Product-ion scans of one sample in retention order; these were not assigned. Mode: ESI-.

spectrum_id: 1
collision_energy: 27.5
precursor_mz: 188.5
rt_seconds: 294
data:
  169.1: 5
  170.1: 1
  188.2: 100

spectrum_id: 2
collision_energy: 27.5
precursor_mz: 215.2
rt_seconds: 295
data:
  169.1: 30
  170.2: 2
  171.1: 3
  179.1: 7
  195.0: 4
  197.1: 100
  198.1: 5
  215.2: 1

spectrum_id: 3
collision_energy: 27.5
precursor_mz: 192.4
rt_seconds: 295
data:
  171.2: 7
  192.2: 100

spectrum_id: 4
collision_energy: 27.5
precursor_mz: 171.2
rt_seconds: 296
data:
  127.1: 1
  153.1: 1
  171.0: 100

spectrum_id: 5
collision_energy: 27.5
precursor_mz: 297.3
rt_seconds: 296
data:
  97.1: 3
  133.0: 2
  149.0: 1
  151.1: 100
  152.2: 4
  179.1: 4
  223.3: 2
  225.0: 44
  226.1: 3
  235.1: 1
  241.1: 3
  253.2: 3
  269.0: 3
  279.2: 2
  281.1: 2

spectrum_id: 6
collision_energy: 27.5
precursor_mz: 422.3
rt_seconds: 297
data:
  123.9: 46
  125.0: 2
  150.9: 5
  177.9: 2
  203.0: 25
  203.9: 2
  229.0: 4
  231.2: 2
  232.0: 31
  233.1: 3
  256.1: 36
  257.1: 6
  269.2: 2
  314.2: 5
  315.2: 2
  316.1: 100
  317.2: 17
  377.2: 3
  378.2: 2
  379.2: 1
  390.1: 5
  392.3: 3
  393.4: 2
  403.0: 2
  404.2: 4
  405.1: 3
  406.2: 3
  407.3: 3

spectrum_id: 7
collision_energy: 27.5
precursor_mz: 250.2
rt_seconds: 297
data:
  92.9: 3
  121.2: 3
  136.9: 18
  137.8: 2
  146.1: 2
  149.2: 2
  176.9: 2
  179.1: 9
  180.1: 2
  185.0: 2
  187.1: 3
  188.9: 4
  193.0: 3
  205.1: 25
  206.1: 13
  207.3: 8
  209.1: 8
  214.2: 2
  219.6: 9
  220.2: 28
  221.1: 10
  227.9: 3
  231.1: 2
  232.0: 5
  234.0: 14
  235.1: 88
  236.2: 10
  250.2: 100

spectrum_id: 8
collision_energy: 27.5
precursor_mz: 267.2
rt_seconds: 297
data:
  85.0: 6
  110.9: 3
  113.0: 3
  121.0: 6
  122.0: 4
  148.9: 3
  155.1: 6
  157.1: 70
  165.1: 6
  167.0: 11
  169.0: 5
  179.1: 60
  180.1: 5
  181.1: 17
  193.1: 3
  195.2: 5
  197.1: 2
  205.0: 13
  207.9: 3
  209.2: 9
  221.3: 4
  223.0: 90
  224.2: 10
  225.3: 2
  231.2: 5
  248.3: 14
  249.2: 100
  250.2: 4

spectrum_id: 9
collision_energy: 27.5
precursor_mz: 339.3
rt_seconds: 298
data:
  221.2: 1
  265.2: 5
  277.3: 100
  278.4: 22
  295.2: 4
  307.2: 1
  321.3: 43
  322.4: 9

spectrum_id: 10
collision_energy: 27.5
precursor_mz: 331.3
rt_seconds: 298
data:
  287.2: 1
  313.3: 100
  314.3: 21
  331.3: 5

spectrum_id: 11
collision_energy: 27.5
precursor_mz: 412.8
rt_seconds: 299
data:
  369.0: 100

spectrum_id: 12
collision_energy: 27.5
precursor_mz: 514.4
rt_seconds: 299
data:
  351.2: 1
  353.3: 6
  354.3: 2
  368.3: 1
  369.3: 2
  370.4: 1
  371.5: 2
  379.3: 1
  389.4: 1
  411.4: 1
  412.4: 2
  413.5: 1
  414.3: 1
  430.4: 1
  431.9: 1
  432.5: 1
  450.3: 1
  451.3: 1
  452.9: 1
  469.1: 1
  470.2: 2
  475.2: 1
  482.3: 1
  495.3: 2
  496.2: 7
  497.3: 3
  512.4: 1
  514.2: 100

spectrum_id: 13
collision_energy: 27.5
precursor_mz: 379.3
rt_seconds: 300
data:
  118.9: 23
  128.1: 7
  140.9: 5
  142.9: 5
  143.7: 15
  152.1: 9
  194.1: 5
  235.3: 87
  236.0: 28
  261.3: 11
  264.0: 9
  277.5: 6
  291.9: 11
  305.7: 28
  308.3: 11
  319.4: 37
  320.4: 20
  334.9: 17
  339.3: 100
  347.7: 4
  361.2: 50
  363.8: 6
  368.5: 32

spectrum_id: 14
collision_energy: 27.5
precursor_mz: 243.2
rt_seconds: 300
data:
  82.9: 2
  84.0: 2
  97.0: 4
  99.1: 8
  125.0: 1
  127.1: 13
  128.2: 1
  140.1: 2
  141.2: 1
  143.1: 2
  157.1: 3
  158.1: 7
  197.2: 100
  198.2: 14
  199.2: 2
  207.2: 13
  208.2: 1
  223.1: 17
  224.1: 41
  225.1: 26
  226.2: 2
  243.2: 5

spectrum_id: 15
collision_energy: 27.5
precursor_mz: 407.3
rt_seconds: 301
data:
  251.2: 6
  289.2: 12
  290.3: 3
  315.2: 1
  325.3: 8
  326.3: 2
  327.3: 11
  328.3: 2
  333.2: 2
  341.3: 2
  343.2: 76
  344.3: 15
  345.3: 100
  346.3: 21
  351.3: 1
  353.2: 16
  354.3: 4
  362.5: 2
  363.2: 3
  369.5: 1
  371.2: 10
  372.3: 3
  387.3: 2
  389.2: 8
  390.2: 2

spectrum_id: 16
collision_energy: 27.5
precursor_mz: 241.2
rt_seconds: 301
data:
  81.0: 2
  83.0: 11
  139.0: 5
  141.1: 2
  157.0: 26
  158.1: 2
  197.2: 16
  198.3: 2
  223.1: 100
  224.2: 12

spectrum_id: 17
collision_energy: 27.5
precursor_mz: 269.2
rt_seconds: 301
data:
  97.0: 2
  110.9: 1
  169.0: 36
  170.2: 2
  171.1: 7
  179.1: 2
  183.2: 2
  195.1: 4
  196.5: 2
  197.1: 9
  198.2: 1
  221.3: 2
  223.1: 22
  224.2: 5
  225.2: 3
  226.1: 1
  231.1: 1
  233.3: 4
  249.2: 7
  250.5: 9
  251.2: 100
  252.2: 19
  267.2: 2
  269.2: 3

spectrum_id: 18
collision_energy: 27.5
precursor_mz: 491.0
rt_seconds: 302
data:
  209.2: 12
  279.0: 6
  309.4: 3
  314.2: 6
  338.1: 5
  356.1: 6
  385.4: 4
  403.2: 3
  407.2: 4
  413.3: 2
  428.7: 3
  429.3: 100
  433.4: 8
  434.3: 4
  435.3: 3
  446.3: 17
  447.3: 14
  448.3: 9
  449.5: 3
  451.1: 10
  452.3: 3
  455.3: 6
  460.1: 3
  472.3: 14
  473.3: 92
  474.2: 4
  475.1: 3
  491.3: 6

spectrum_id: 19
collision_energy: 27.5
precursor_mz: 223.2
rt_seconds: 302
data:
  96.0: 13
  98.1: 2
  123.4: 3
  124.1: 7
  141.0: 100
  179.2: 2
  195.1: 5
  205.2: 6
  223.1: 3

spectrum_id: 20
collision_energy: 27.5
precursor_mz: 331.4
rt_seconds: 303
data:
  286.2: 2
  288.2: 1
  313.3: 100
  314.3: 24
  331.3: 6

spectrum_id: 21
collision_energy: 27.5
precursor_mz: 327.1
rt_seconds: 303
data:
  125.1: 1
  164.9: 3
  181.2: 2
  183.1: 3
  197.0: 4
  199.1: 3
  200.1: 1
  213.1: 2
  239.1: 1
  245.0: 1
  251.2: 8
  252.2: 2
  265.2: 80
  267.0: 1
  269.2: 3
  270.3: 1
  277.1: 2
  281.1: 2
  282.3: 4
  283.2: 7
  291.2: 2
  293.3: 3
  295.1: 100
  296.3: 14
  297.3: 7
  298.3: 2
  309.0: 45
  310.2: 3

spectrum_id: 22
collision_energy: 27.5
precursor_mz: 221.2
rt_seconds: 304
data:
  123.0: 5
  177.1: 100
  201.0: 1
  203.1: 9
  221.0: 1

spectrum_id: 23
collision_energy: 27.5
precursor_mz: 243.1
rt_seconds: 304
data:
  83.1: 2
  84.9: 4
  141.1: 16
  157.1: 3
  197.1: 100
  198.2: 5
  199.3: 3
  207.1: 9
  223.2: 9
  224.3: 2
  225.1: 13
  226.1: 1
  243.2: 1

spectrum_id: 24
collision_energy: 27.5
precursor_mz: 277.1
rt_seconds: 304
data:
  205.2: 45
  233.1: 100

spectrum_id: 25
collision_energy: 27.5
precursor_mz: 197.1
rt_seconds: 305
data:
  59.1: 1
  135.1: 1
  152.0: 1
  153.0: 3
  164.9: 3
  179.0: 22
  197.1: 100

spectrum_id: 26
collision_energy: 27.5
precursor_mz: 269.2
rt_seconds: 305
data:
  111.0: 2
  113.1: 1
  127.1: 12
  139.1: 32
  140.3: 5
  141.1: 16
  155.1: 15
  157.1: 25
  189.8: 2
  190.5: 2
  197.2: 5
  199.2: 1
  205.0: 1
  209.2: 2
  211.1: 1
  220.3: 2
  221.3: 3
  223.1: 4
  225.2: 100
  226.3: 16
  233.2: 2
  241.2: 1
  249.2: 2
  250.5: 7
  251.2: 59
  252.2: 3
  269.3: 7

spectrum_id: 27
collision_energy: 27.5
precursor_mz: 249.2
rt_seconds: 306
data:
  205.2: 100
  206.1: 8

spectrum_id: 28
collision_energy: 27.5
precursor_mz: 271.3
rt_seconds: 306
data:
  83.0: 1
  99.1: 1
  125.1: 1
  126.1: 1
  127.1: 2
  141.0: 2
  143.1: 7
  144.0: 5
  153.2: 2
  155.1: 6
  181.1: 1
  211.2: 2
  223.2: 1
  225.2: 62
  226.2: 25
  227.1: 3
  251.2: 3
  252.2: 9
  253.2: 100
  254.2: 16
  269.2: 4
  271.3: 3

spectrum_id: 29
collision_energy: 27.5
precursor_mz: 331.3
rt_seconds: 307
data:
  313.3: 100
  314.3: 22
  331.3: 5

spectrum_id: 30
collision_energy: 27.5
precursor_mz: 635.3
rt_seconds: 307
data:
  227.0: 3
  245.1: 1
  253.3: 4
  307.1: 11
  381.1: 5
  407.2: 100
  408.2: 14
  463.3: 9
  464.4: 1
  481.2: 22
  482.3: 4
  543.2: 13
  544.3: 2
  561.3: 2
  617.2: 1

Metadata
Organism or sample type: Rattus norvegicus
MS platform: Thermo Q Exactive Orbitrap
Preparation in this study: Brain hemisphere flash frozen in liquid nitrogen; reversed phase ACE Excel 2 C18-PFP column (100 x 2.1 mm, 2 um); Thermo Q Exactive Orbitrap, positive and negative modes.
Material: brain tissue
Method: negative mode, reversed phase C18-PFP
Run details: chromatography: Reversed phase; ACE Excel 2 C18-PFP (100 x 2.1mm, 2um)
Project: Cocaine administration and withdrawal
